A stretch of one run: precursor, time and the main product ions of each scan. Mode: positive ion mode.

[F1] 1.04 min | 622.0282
HIGH [> 50 %]	622.0285
MID [10–50 %]	540.0034
LOW [≤ 10 %]	477.9859	558.0142	393.9691	415.9700	475.9922	455.9864	331.9545	289.9398	541.0031	413.9789	269.9421	351.9585	290.9312	329.9668	333.9491	287.9556	245.9365	416.9536	311.9410	291.9352	292.9265	478.9789	457.9738

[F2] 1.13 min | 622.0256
HIGH [> 50 %]	622.0292
MID [10–50 %]	540.0062
LOW [≤ 10 %]	477.9854	558.0187	393.9723	475.9927	455.9861	415.9761	413.9775	351.9587	331.9546	352.9417	274.9332	289.9447	311.9493	541.0061	269.9380	287.9514	333.9500	267.9481	290.9336	457.9855	373.9651	329.9573	125.9912	353.9597	291.9411	248.9187	349.9635	309.9516

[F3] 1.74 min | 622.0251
HIGH [> 50 %]	622.0291
MID [10–50 %]	540.0076
LOW [≤ 10 %]	477.9883	558.0164	393.9716	475.9926	455.9905	331.9558	413.9764	289.9440	541.0041	269.9370	415.9733	351.9615	247.9386	353.9584	287.9491	457.9883	371.9709	311.9519	274.9287	332.9397	204.9745	206.9690	478.9727	186.9665	395.9677

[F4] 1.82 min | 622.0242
HIGH [> 50 %]	622.0303
MID [10–50 %]	540.0070
LOW [≤ 10 %]	477.9876	558.0208	393.9722	475.9962	415.9726	455.9857	413.9769	331.9560	351.9628	289.9450	541.0054	309.9561	269.9436	125.9935	245.9380	329.9537	287.9500	373.9636	478.9785	333.9512	291.9384	243.9377	290.9310	247.9362	457.9876	391.9712

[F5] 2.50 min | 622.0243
HIGH [> 50 %]	622.0309
MID [10–50 %]	540.0081
LOW [≤ 10 %]	477.9853	558.0192	393.9706	475.9960	455.9875	415.9725	413.9807	289.9458	331.9570	541.0099	351.9644	287.9510	267.9469	353.9575	373.9695	290.9339	478.9825	309.9548	274.9363	371.9756	269.9387	171.0788	245.9371	394.9694	291.9335	247.9397

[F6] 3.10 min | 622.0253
HIGH [> 50 %]	622.0302
MID [10–50 %]	540.0067
LOW [≤ 10 %]	477.9869	558.0184	475.9931	393.9715	455.9857	413.9765	331.9577	289.9466	351.9611	311.9528	269.9402	415.9745	541.0083	287.9471	478.9916	248.9213	274.9361	267.9449	559.0182	247.9360	391.9793	309.9600	457.9882	353.9538	373.9677	286.1101	125.9937	290.9312	245.9381

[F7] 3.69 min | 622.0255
HIGH [> 50 %]	622.0294
MID [10–50 %]	540.0071
LOW [≤ 10 %]	558.0140	477.9860	393.9717	475.9941	413.9776	351.9614	289.9427	415.9751	541.0065	331.9560	291.9411	287.9493	353.9595	290.9293	455.9913	329.9554	457.9790	269.9362	332.9373	189.0858	125.9910	267.9438	371.9668	349.9660	247.9347	478.9823	292.9241	395.9585	318.1743	333.9546	261.1580

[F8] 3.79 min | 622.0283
HIGH [> 50 %]	622.0317
MID [10–50 %]	540.0065
LOW [≤ 10 %]	477.9888	558.0177	331.9560	393.9739	475.9936	455.9917	413.9779	289.9456	541.0106	291.9387	415.9720	329.9611	351.9633	290.9314	395.9702	309.9556	457.9797	371.9749	353.9561	247.9329	287.9480	349.9738	354.9417	204.9773	125.9920	373.9644	288.9306	267.9428	269.9405	411.9815	336.9557	559.0211

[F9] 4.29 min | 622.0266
HIGH [> 50 %]	622.0297
MID [10–50 %]	540.0076
LOW [≤ 10 %]	477.9881	393.9705	558.0175	475.9956	331.9546	455.9872	413.9758	478.9806	289.9447	351.9585	415.9729	541.0072	287.9515	269.9395	309.9514	245.9420	291.9399	311.9528	288.9388	125.9903	395.9696	329.9581	292.9260	333.9561	353.9514	290.9260	373.9668	391.9784	457.9796	274.9336	229.9283	227.9302	267.9460	332.9526

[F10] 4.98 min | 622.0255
HIGH [> 50 %]	622.0298
MID [10–50 %]	540.0091
LOW [≤ 10 %]	558.0170	477.9866	393.9698	475.9905	413.9774	455.9865	331.9543	541.0118	415.9767	289.9485	351.9608	353.9564	395.9686	291.9392	290.9290	269.9386	309.9601	227.9244	559.0351	329.9613	333.9534	288.9340	311.9452	204.9744	246.9265

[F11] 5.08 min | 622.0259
HIGH [> 50 %]	622.0324
MID [10–50 %]	540.0080
LOW [≤ 10 %]	477.9896	393.9737	558.0217	455.9873	415.9753	475.9955	413.9813	331.9586	289.9488	351.9594	457.9911	267.9442	269.9406	288.9304	541.0147	245.9384	309.9648	353.9579	287.9489	478.9822	311.9488	373.9651	411.9869	391.9766	290.9285

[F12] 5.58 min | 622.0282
HIGH [> 50 %]	622.0283
MID [10–50 %]	540.0037
LOW [≤ 10 %]	477.9862	558.0176	393.9706	455.9857	475.9934	331.9534	351.9641	413.9756	415.9687	541.0117	287.9463	289.9454	457.9814	269.9314	186.9619	329.9589	267.9417	245.9372	290.9362	309.9528	125.9938

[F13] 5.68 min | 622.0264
HIGH [> 50 %]	622.0283
MID [10–50 %]	540.0054
LOW [≤ 10 %]	477.9872	558.0159	475.9933	413.9797	331.9522	415.9756	393.9738	455.9922	269.9388	351.9626	274.9340	291.9341	541.0107	245.9390	267.9407	311.9426	289.9600	287.9477	309.9529	333.9530	247.9368	332.9437	329.9607	457.9748

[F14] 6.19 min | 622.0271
HIGH [> 50 %]	622.0291
MID [10–50 %]	540.0060
LOW [≤ 10 %]	477.9913	299.2569	558.0135	475.9944	393.9682	413.9742	331.9581	455.9861	289.9431	415.9716	353.9547	351.9637	248.9828	541.0055	269.9402	287.9527	290.9313	457.9831	267.9416

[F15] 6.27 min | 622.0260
HIGH [> 50 %]	622.0295
MID [10–50 %]	540.0064
LOW [≤ 10 %]	477.9892	558.0200	393.9720	299.2596	331.9536	455.9882	475.9938	351.9636	289.9472	541.0036	413.9769	415.9725	290.9316	287.9452	457.9755	245.9399	353.9583	333.9493	309.9560	267.9405	416.9648	478.9866	247.9320	349.9603

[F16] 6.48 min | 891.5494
HIGH [> 50 %]	311.2602	299.2601
MID [10–50 %]	452.2782	440.2782	312.2619	300.2641	422.2672	434.2670
LOW [≤ 10 %]	441.2789	280.2669	268.2647	453.2827	379.2268	216.0627	391.2255	462.2603	419.2181	423.2706

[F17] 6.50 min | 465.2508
HIGH [> 50 %]	419.2173	299.2596
MID [10–50 %]	420.2209	300.2605	401.2080	195.0039	447.1840
LOW [≤ 10 %]	339.2537	421.2220	435.1883	362.9300	269.9789

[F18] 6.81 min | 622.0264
HIGH [> 50 %]	622.0297
MID [10–50 %]	540.0063
LOW [≤ 10 %]	477.9901	558.0148	393.9713	331.9576	475.9937	413.9753	455.9875	269.9380	541.0085	247.9319	415.9799	289.9470	333.9520	351.9625	329.9563	290.9292	478.9832	395.9734	457.9838	373.9652	274.9309

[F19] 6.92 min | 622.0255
HIGH [> 50 %]	622.0289
MID [10–50 %]	540.0057
LOW [≤ 10 %]	477.9866	558.0151	393.9709	475.9935	455.9899	331.9567	413.9775	269.9375	347.1279	415.9756	290.9258	541.0022	333.9524	351.9618	274.9314	247.9348	309.9548	311.9575	267.9424	287.9402	289.9467	352.9488	373.9724

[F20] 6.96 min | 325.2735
HIGH [> 50 %]	223.0762	195.0815
MID [10–50 %]	167.0870	178.0771	177.0698	179.0861	233.0588	224.0818	205.0737	251.0710	196.0834	194.0731
LOW [≤ 10 %]	165.0712	152.0620	168.0911	252.0770

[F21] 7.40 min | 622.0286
HIGH [> 50 %]	622.0300
MID [10–50 %]	540.0079
LOW [≤ 10 %]	477.9872	558.0212	475.9974	455.9915	393.9721	331.9632	413.9808	415.9771	287.9530	289.9512	541.0039	269.9382	457.9851	349.9592	395.9716

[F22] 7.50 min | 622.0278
HIGH [> 50 %]	622.0289
MID [10–50 %]	540.0089
LOW [≤ 10 %]	477.9876	558.0129	393.9745	475.9950	331.9539	455.9904	541.0101	413.9773	289.9439	415.9735	269.9402	351.9607

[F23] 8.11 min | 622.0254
HIGH [> 50 %]	622.0290
MID [10–50 %]	540.0068
LOW [≤ 10 %]	619.4407	558.0182	477.9885	475.9953	331.9558	415.9775	393.9728	413.9768	289.9432	269.9372	455.9854	291.9332	351.9618	541.0091	287.9515	353.9539	373.9719	483.3680

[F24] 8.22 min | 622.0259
HIGH [> 50 %]	622.0293
MID [10–50 %]	540.0045	619.4420
LOW [≤ 10 %]	477.9873	393.9717	620.4427	558.0163	455.9859	475.9891	413.9764	331.9523	351.9664	415.9782	289.9448	416.9648	541.0052	288.9393	274.9297	290.9277	287.9419

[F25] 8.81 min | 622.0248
HIGH [> 50 %]	622.0331
MID [10–50 %]	540.0094
LOW [≤ 10 %]	477.9904	393.9753	558.0186	475.9973	455.9867	415.9766	331.9601	413.9787	289.9479	311.9510	269.9428	245.9394	351.9647	291.9458	541.0074	329.9613

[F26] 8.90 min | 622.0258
HIGH [> 50 %]	622.0302
MID [10–50 %]	540.0064
LOW [≤ 10 %]	477.9885	558.0175	393.9718	475.9948	415.9733	413.9753	331.9536	455.9883	289.9450	541.0102	287.9466	351.9626	309.9518	619.1138	290.9298	373.9659	311.9517	269.9433	329.9587	247.9349	186.9641	274.9367	353.9583	291.9407	125.9914	601.1049	254.9302	245.9398	478.9838	457.9812	227.9290	395.9711	333.9481	204.9750

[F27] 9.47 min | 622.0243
HIGH [> 50 %]	622.0289
MID [10–50 %]	540.0052
LOW [≤ 10 %]	477.9877	558.0137	393.9709	475.9953	413.9720	481.4225	331.9568	455.9911	541.0071	351.9612	287.9484	289.9466	269.9369	415.9702	457.9821	290.9288	309.9474	373.9654	311.9507	245.9380	274.9304	333.9545	267.9416	288.9427	482.4189	254.9265	559.0161

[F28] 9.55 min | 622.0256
HIGH [> 50 %]	622.0333
MID [10–50 %]	540.0097
LOW [≤ 10 %]	477.9883	481.4269	558.0190	331.9617	476.0019	413.9778	455.9882	351.9621	289.9418	393.9731	415.9744	274.9338	541.0068	482.4271	269.9384	373.9653

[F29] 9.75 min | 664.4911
HIGH [> 50 %]	523.4732
MID [10–50 %]	524.4772	268.2664
LOW [≤ 10 %]	299.2610	525.4780	225.2246	207.2114	521.4575

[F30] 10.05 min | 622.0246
HIGH [> 50 %]	622.0301
MID [10–50 %]	540.0051
LOW [≤ 10 %]	558.0216	477.9860	481.4233	455.9884	413.9748	475.9955	393.9703	331.9595	311.9500	541.0106	415.9749

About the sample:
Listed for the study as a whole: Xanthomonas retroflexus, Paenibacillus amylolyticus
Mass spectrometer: microTOF LC
Medium: 50% tryptic soy agar
Time: 48 h
Extract: pooled methanol, butanol and ethyl acetate
Title: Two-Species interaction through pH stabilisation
